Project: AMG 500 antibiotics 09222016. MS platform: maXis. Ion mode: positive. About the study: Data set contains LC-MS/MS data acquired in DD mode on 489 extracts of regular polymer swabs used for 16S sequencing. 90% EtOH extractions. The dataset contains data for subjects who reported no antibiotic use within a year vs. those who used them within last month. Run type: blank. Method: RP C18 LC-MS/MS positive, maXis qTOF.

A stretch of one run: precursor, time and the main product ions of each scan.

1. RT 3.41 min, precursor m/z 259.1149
strong (>30%): 259.114
medium (5-30%): 240.240 145.879
weak (<5%): 182.997 257.102 255.195 177.070 179.020 230.244 237.045 215.162 121.961 165.124 214.240

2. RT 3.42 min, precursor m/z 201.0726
strong (>30%): 201.072
weak (<5%): 146.959 125.011 178.953 187.978 123.120 169.071 192.130 93.068 177.962 193.042 135.942 155.069 143.033

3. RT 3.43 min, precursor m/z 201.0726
strong (>30%): 201.072
medium (5-30%): 128.951 156.080 153.961 184.129 177.951 163.088 155.969
weak (<5%): 138.064 194.987 164.930 176.955 88.037

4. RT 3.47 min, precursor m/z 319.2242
strong (>30%): 319.221
medium (5-30%): 171.135 317.142 302.053 89.060 173.083 135.121 241.183 113.058 123.112 137.058 181.078 199.172 198.964

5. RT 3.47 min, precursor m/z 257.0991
strong (>30%): 257.102 239.149
medium (5-30%): 255.238 109.065 153.098 105.032 79.053 83.084 201.017 240.250 165.088 121.103 82.073 211.055

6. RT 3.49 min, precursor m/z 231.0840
strong (>30%): 231.081
medium (5-30%): 196.112 152.999 194.159 135.082 121.104 190.943 147.983 149.056 145.100
weak (<5%): 188.919

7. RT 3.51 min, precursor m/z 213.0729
strong (>30%): 213.073
medium (5-30%): 89.058 195.123 133.086 172.150 173.154 177.098 185.915
weak (<5%): 197.161 127.042 192.076 210.910 195.093 159.120

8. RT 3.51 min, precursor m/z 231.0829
strong (>30%): 231.083
medium (5-30%): 184.117 107.082 114.145 179.019 228.971 124.098 181.806 147.120 161.060 189.923 188.141 173.083 201.072

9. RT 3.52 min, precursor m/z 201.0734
strong (>30%): 201.073
medium (5-30%): 87.031 183.915 155.982 98.034 103.066 174.049 177.955 132.973
weak (<5%): 199.004 185.083 131.952 163.130 99.079

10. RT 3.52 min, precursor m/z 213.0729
strong (>30%): 213.073 195.121
medium (5-30%): 133.082 151.100 97.099 137.103 145.019 197.158 174.122 196.124 84.961 89.059 111.119 172.004

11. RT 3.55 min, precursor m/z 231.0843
strong (>30%): 231.083
medium (5-30%): 101.059 213.121 229.176 171.135 212.136 110.067 167.952 188.978 162.968 195.138
weak (<5%): 224.995 209.036 189.940

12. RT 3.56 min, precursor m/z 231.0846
strong (>30%): 231.084
medium (5-30%): 189.068 209.128 172.113 160.974 195.114 223.029 79.054 178.918 214.186
weak (<5%): 98.069 222.922 184.170 207.957

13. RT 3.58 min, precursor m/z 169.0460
strong (>30%): 169.049 151.097
medium (5-30%): 133.078 89.063 163.008 112.028 159.967 144.976 124.075 85.962 142.082 165.952

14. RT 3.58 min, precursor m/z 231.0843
strong (>30%): 231.084
medium (5-30%): 213.112 173.070 143.086 181.042 200.118 154.988 79.018
weak (<5%): 160.924

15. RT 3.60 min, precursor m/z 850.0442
strong (>30%): 808.002
medium (5-30%): 809.003 850.044 675.977 245.935 247.933
weak (<5%): 243.941 182.970 359.949 230.924 319.932 246.920 693.991 563.961

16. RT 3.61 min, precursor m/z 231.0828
strong (>30%): 231.083
medium (5-30%): 118.042 95.083 155.070 216.159 135.118 155.023 187.066 212.144 171.138 118.937 169.085 207.971 209.068

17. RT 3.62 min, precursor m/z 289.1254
strong (>30%): 289.124 227.203 287.111
medium (5-30%): 81.069 273.272 169.068 287.080 267.025 142.079 85.100 107.067 141.130 175.157 183.172

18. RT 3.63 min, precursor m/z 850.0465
strong (>30%): 807.999
medium (5-30%): 808.999 850.046 245.934 675.985
weak (<5%): 243.939 234.964 246.928 676.987 299.930 432.928 212.915 523.945 289.944

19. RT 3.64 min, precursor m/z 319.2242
strong (>30%): 319.227 300.285
medium (5-30%): 199.166 171.140 112.114 278.847 317.117 121.064 317.198 216.856 163.110 225.218 99.076 236.914

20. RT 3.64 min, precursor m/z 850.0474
strong (>30%): 808.001
medium (5-30%): 809.003 850.055 245.938 212.917 234.969 675.979 246.919
weak (<5%): 543.965 676.978 243.941 299.928 248.921 185.949

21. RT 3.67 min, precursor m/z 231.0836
strong (>30%): 231.085
medium (5-30%): 85.099 197.132 185.129 148.053 193.927 212.119 81.070 119.979 147.066 144.027
weak (<5%): 212.204 185.004 184.114

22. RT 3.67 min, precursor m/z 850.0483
strong (>30%): 808.004
medium (5-30%): 809.005 245.937 246.922 850.042 563.967 655.978 675.976 247.930 299.926 183.959 339.943
weak (<5%): 511.863 185.950

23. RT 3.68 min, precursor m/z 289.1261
strong (>30%): 289.124 227.198
medium (5-30%): 171.015 287.111 287.140 139.009 207.014 204.923 270.290 287.195 155.088 95.092 228.205 261.225

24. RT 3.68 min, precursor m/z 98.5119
strong (>30%): 96.009 87.005
medium (5-30%): 96.043 95.938
weak (<5%): 97.011

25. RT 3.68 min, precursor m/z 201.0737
strong (>30%): 201.073
medium (5-30%): 87.029 184.127 176.976 149.060 131.959
weak (<5%): 137.137 132.965 141.962 159.969 102.126 184.929 138.135

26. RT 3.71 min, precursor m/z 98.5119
strong (>30%): 96.009 87.004
medium (5-30%): 88.023 90.948
weak (<5%): 88.950

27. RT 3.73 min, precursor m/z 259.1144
strong (>30%): 259.114
medium (5-30%): 240.266
weak (<5%): 83.087 97.105 181.039 187.060 149.018 240.299 239.237 219.057 230.252 121.967 177.893 236.888

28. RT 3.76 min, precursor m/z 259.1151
strong (>30%): 259.117
weak (<5%): 241.220 240.282 204.994 187.926 89.059 245.149 230.246 257.308 155.141 223.033 167.942 128.106 149.042

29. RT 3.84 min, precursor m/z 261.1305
strong (>30%): 261.129
medium (5-30%): 117.017
weak (<5%): 207.063 259.116 145.101 244.161 199.166 232.036 135.070 242.278 203.182 259.152 242.211 150.016

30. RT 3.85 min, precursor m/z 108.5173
strong (>30%): 96.009
medium (5-30%): 87.005 93.022 95.012 104.016 86.006 97.007

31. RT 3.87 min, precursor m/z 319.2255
strong (>30%): 319.222
medium (5-30%): 171.137 151.099 256.263 282.283 276.187 172.125 251.053 271.117 245.043 300.293 277.223 93.071 183.176

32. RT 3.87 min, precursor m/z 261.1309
strong (>30%): 261.131
medium (5-30%): 259.115
weak (<5%): 243.203 245.052 151.116 223.048 207.168 245.141 209.104 247.983 155.142 199.170 244.207 81.069

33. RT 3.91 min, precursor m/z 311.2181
strong (>30%): 311.221
medium (5-30%): 309.135 309.242 85.063 105.032 97.026 133.091 257.020 144.981 92.057 267.277 108.046 167.022 168.981

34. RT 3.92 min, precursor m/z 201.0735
strong (>30%): 201.073
medium (5-30%): 87.034 163.921 190.117 96.937 153.947 135.942 135.098 117.089

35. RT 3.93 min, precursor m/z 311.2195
strong (>30%): 295.218 309.128 289.265 96.092 207.052 309.266 81.068 240.862 79.055 121.064 251.227 277.211 93.071 249.147

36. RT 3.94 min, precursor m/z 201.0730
strong (>30%): 201.073
medium (5-30%): 87.031 177.963 118.060
weak (<5%): 135.009 96.938 147.034 153.959 174.188 140.142 176.978 156.982

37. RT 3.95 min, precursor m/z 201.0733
strong (>30%): 201.074
medium (5-30%): 83.085 126.042 156.983 177.119 114.970 174.052 176.973 87.032 197.917
weak (<5%): 158.963 123.958 153.973 103.074

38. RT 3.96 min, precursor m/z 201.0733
strong (>30%): 201.073
weak (<5%): 116.956 87.036 91.903 153.955 183.169 132.953 169.034 103.051 183.111 161.094 197.971 153.977 131.952

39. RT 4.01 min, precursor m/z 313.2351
strong (>30%): 313.235 311.219
medium (5-30%): 295.228 297.240 285.222 311.302 109.099 311.186 239.155
weak (<5%): 177.129 282.124 135.117 141.995 163.095

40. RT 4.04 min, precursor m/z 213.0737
strong (>30%): 213.073 195.123
medium (5-30%): 136.117 133.087 177.111 172.023 115.969 196.144 128.060 174.974 89.061 83.085 139.023 190.003

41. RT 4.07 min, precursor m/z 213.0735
strong (>30%): 213.073
medium (5-30%): 89.059 195.123 151.095 201.962 167.949 193.131 149.943
weak (<5%): 116.964 169.048 186.185 196.126

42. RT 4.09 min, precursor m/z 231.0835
strong (>30%): 231.084
medium (5-30%): 129.049 195.140 84.080 196.120 169.153 100.990 206.932
weak (<5%): 190.915 135.080 203.055 147.973 199.065 224.902

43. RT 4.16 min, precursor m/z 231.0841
strong (>30%): 231.083
medium (5-30%): 82.072 190.962 170.156 161.908 134.989 182.082 206.945 173.078
weak (<5%): 199.123

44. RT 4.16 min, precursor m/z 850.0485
strong (>30%): 807.999
medium (5-30%): 808.996 850.052 675.985 245.938 563.965
weak (<5%): 185.951 810.010 847.548 234.078 227.926 175.986 182.970 671.450

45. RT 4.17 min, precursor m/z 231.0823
strong (>30%): 231.082
medium (5-30%): 213.110 161.136 124.087 121.075 149.013 222.067
weak (<5%): 202.208

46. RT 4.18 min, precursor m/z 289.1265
strong (>30%): 289.127
medium (5-30%): 227.201 287.110 171.014 183.171 193.146 84.054 146.111 109.100 129.015 287.231 190.089 271.200 89.060

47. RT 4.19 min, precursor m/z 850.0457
strong (>30%): 808.003
medium (5-30%): 675.982 808.998 850.036
weak (<5%): 543.955 246.921 523.951 655.968 243.945 131.086 431.942 583.967 792.447 247.932

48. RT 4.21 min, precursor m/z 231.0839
strong (>30%): 231.084
medium (5-30%): 146.144 89.061 219.007 151.009 225.954 185.066 184.170
weak (<5%): 183.119 149.135 211.938 222.019

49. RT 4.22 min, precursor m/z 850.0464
strong (>30%): 807.999
medium (5-30%): 246.921 808.999 245.939 675.992 543.957 693.990 850.051 563.977 299.929 243.939 175.990 266.924 810.007

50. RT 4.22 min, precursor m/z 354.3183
strong (>30%): 331.299 113.027 339.230 313.289 121.104 94.032 81.049 117.076 219.076 169.026 171.016 93.039 207.120 195.125

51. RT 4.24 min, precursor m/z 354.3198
strong (>30%): 331.304 313.294 332.314
medium (5-30%): 349.314 339.231 93.036 133.085 354.319 169.032 283.180 154.103 199.074 326.808 79.023

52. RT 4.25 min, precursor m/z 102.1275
strong (>30%): 102.127
medium (5-30%): 88.023 97.027

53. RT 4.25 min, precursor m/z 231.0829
strong (>30%): 231.084
medium (5-30%): 204.116 155.023 139.996 185.078
weak (<5%): 213.129

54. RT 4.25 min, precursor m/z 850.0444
strong (>30%): 807.999
medium (5-30%): 809.006 675.980 850.044 245.937 563.966 694.010 212.917 810.000
weak (<5%): 246.923 583.979 732.431 299.932 791.507

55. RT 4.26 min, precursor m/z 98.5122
strong (>30%): 96.009 87.005
medium (5-30%): 95.009 88.014 91.892 90.948

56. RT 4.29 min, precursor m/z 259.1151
strong (>30%): 259.115
weak (<5%): 95.087 202.933 257.092 159.119 240.267 240.183 167.020 110.071 254.953 252.945 216.201 232.831 240.228

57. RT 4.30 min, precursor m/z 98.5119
strong (>30%): 96.009
medium (5-30%): 97.011 88.022 87.004 90.947 95.034 88.003
weak (<5%): 88.097

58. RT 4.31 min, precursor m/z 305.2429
strong (>30%): 305.244 303.138
medium (5-30%): 199.172 292.687 259.120 281.905 135.041 204.129 137.010 158.124 163.029 163.151 171.121 286.181

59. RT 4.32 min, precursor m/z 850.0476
strong (>30%): 807.999
medium (5-30%): 850.049 809.000 245.934 675.972 431.947 246.926
weak (<5%): 523.957 847.522 695.986 676.980 182.975 809.992 543.958

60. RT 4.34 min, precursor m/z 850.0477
strong (>30%): 808.002
medium (5-30%): 808.996 245.938 246.922 850.042 675.987 319.936
weak (<5%): 543.959 297.939 167.107 243.940 348.972 431.948 128.061

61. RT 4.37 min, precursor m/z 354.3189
strong (>30%): 331.302 313.292 95.017
medium (5-30%): 332.304 349.307 117.073 121.068 304.237 145.102 107.057 225.091 115.071 109.050 145.066

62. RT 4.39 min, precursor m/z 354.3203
strong (>30%): 331.301 354.315 313.293 95.015 113.025 107.053
medium (5-30%): 333.299 117.071 350.318 93.036 303.275 314.302 79.027 332.307

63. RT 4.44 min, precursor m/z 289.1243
strong (>30%): 289.124 227.200
medium (5-30%): 287.104 81.067 155.019 287.245 267.211 171.014 162.003 163.915 287.271 131.951 287.146 149.130

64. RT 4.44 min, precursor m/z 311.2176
strong (>30%): 311.215 81.069 141.129
medium (5-30%): 95.086 309.134 280.216 220.089 239.152 135.077 147.121 206.030 269.150 123.078 309.013

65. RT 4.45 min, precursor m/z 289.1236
strong (>30%): 289.123 227.200
medium (5-30%): 287.106 171.010 228.197 239.108 183.171 287.201 107.066 107.082 175.107 254.100 277.292 79.050

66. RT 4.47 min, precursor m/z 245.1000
strong (>30%): 245.099
medium (5-30%): 221.152
weak (<5%): 226.182 212.146 227.153 151.151 200.125 172.994 185.017 155.004 243.282 243.082 221.983 145.102

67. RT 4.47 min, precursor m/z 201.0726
strong (>30%): 201.075
medium (5-30%): 155.975 156.969
weak (<5%): 197.127 97.063 141.127 81.071 114.946 168.086 185.010 195.033 135.948 153.954 102.090

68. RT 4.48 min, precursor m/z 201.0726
strong (>30%): 201.073
medium (5-30%): 81.073 125.059 177.960 160.074 132.955 116.106 153.952 114.967 124.967 155.974 196.965

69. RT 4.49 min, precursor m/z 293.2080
strong (>30%): 293.206
medium (5-30%): 145.050 251.115 237.107 246.159 291.267 238.190 235.099 251.144 135.116 153.126 244.026 90.061 247.198

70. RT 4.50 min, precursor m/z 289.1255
strong (>30%): 289.124 171.016 227.198
medium (5-30%): 287.107 271.224 223.118 137.013 185.151 249.180 134.069 191.184 218.925 239.111 282.886

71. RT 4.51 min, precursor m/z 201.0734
strong (>30%): 201.074
medium (5-30%): 156.978 88.078 165.955 176.964 159.030 174.184 153.958 155.971

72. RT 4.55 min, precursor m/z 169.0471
strong (>30%): 169.046 151.097 89.057
medium (5-30%): 134.083 152.950 162.861

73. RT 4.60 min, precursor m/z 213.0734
strong (>30%): 213.073 195.126
medium (5-30%): 133.087 89.058 184.062 97.066 140.999 146.973 169.118 190.117 97.099 110.104 167.945 179.918

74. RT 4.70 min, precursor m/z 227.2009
strong (>30%): 227.202
medium (5-30%): 95.082 152.988 130.999 96.093 173.099 126.949 116.968 94.061 173.132 202.972
weak (<5%): 129.088

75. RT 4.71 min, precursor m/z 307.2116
strong (>30%): 305.244 307.215 171.013 223.119 305.163 155.019
medium (5-30%): 239.115 173.033 189.022 172.006 199.173 153.008 122.994 221.116

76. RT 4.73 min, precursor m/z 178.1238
strong (>30%): 178.125
medium (5-30%): 119.047 146.964 114.947

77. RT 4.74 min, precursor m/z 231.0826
strong (>30%): 231.084
medium (5-30%): 196.112 95.084 215.198 129.066 151.016 138.100 191.210
weak (<5%): 179.028

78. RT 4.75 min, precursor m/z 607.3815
strong (>30%): 607.383
medium (5-30%): 95.084 547.376 487.335 283.260 81.069 605.404 135.119 427.329 311.290
weak (<5%): 283.231 305.246 605.459 279.209

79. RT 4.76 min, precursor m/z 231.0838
strong (>30%): 231.084
medium (5-30%): 155.074 205.126 207.018 178.163 121.106
weak (<5%): 185.060 222.040 164.988 185.080 149.130 199.918 131.971 175.029

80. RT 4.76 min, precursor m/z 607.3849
strong (>30%): 607.381
medium (5-30%): 456.929 425.872 283.263 428.315 184.076 81.076 487.354 605.409 217.102 311.295 234.977 605.853 308.950

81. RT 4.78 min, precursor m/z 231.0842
strong (>30%): 231.083
medium (5-30%): 171.137 109.050 212.154 166.992 116.970 191.002 161.095 190.117 123.116 155.003

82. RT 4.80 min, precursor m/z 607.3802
strong (>30%): 607.378
medium (5-30%): 109.101 547.352 81.030 427.321 312.767 162.138 382.007 117.088 196.158 186.128 335.218 309.242
weak (<5%): 213.027

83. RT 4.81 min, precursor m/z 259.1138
strong (>30%): 259.116
medium (5-30%): 167.054
weak (<5%): 169.046 128.872 241.186 161.127 257.270 230.246 224.064 243.211 157.122 163.144 240.266 249.899

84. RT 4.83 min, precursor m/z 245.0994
strong (>30%): 245.099
medium (5-30%): 221.150 100.973 221.009 81.071
weak (<5%): 236.086 212.147 223.940 243.177 170.995 155.002 185.016 226.178 97.097

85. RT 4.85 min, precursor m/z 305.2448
strong (>30%): 305.247
medium (5-30%): 303.145 199.169 303.306 303.203 117.093 250.112 227.210 244.965
weak (<5%): 298.233 83.085 303.224 151.146 202.998

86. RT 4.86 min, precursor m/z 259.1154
strong (>30%): 259.114
medium (5-30%): 167.055
weak (<5%): 87.043 224.945 95.080 240.267 257.238 199.172 187.106 212.245 82.076 101.023 109.924 169.059

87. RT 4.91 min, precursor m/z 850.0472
strong (>30%): 807.999
medium (5-30%): 245.936 850.047 809.001 675.971 212.912 791.473 246.918 299.928
weak (<5%): 543.965 671.445 563.968 731.464 131.087

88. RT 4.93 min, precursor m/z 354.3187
strong (>30%): 331.306 313.293 354.322 95.016 332.306
medium (5-30%): 349.316 93.038 117.074 149.098 314.302 293.252 147.084 135.087 145.104

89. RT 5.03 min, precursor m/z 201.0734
strong (>30%): 201.073
medium (5-30%): 96.081 165.066 108.043 88.074 187.958 197.921 174.101 179.121 191.051 127.108 157.980
weak (<5%): 156.987 183.099

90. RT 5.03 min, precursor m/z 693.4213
strong (>30%): 693.417
medium (5-30%): 513.349 79.053 131.089 633.390 93.070 573.364 469.271 514.367 691.427 119.091 463.187 691.474 215.176

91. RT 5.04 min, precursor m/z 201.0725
strong (>30%): 201.070
medium (5-30%): 87.033 103.076 121.971 114.945 173.999 175.996 184.173 135.939 137.960 155.971 139.066 164.993
weak (<5%): 96.895
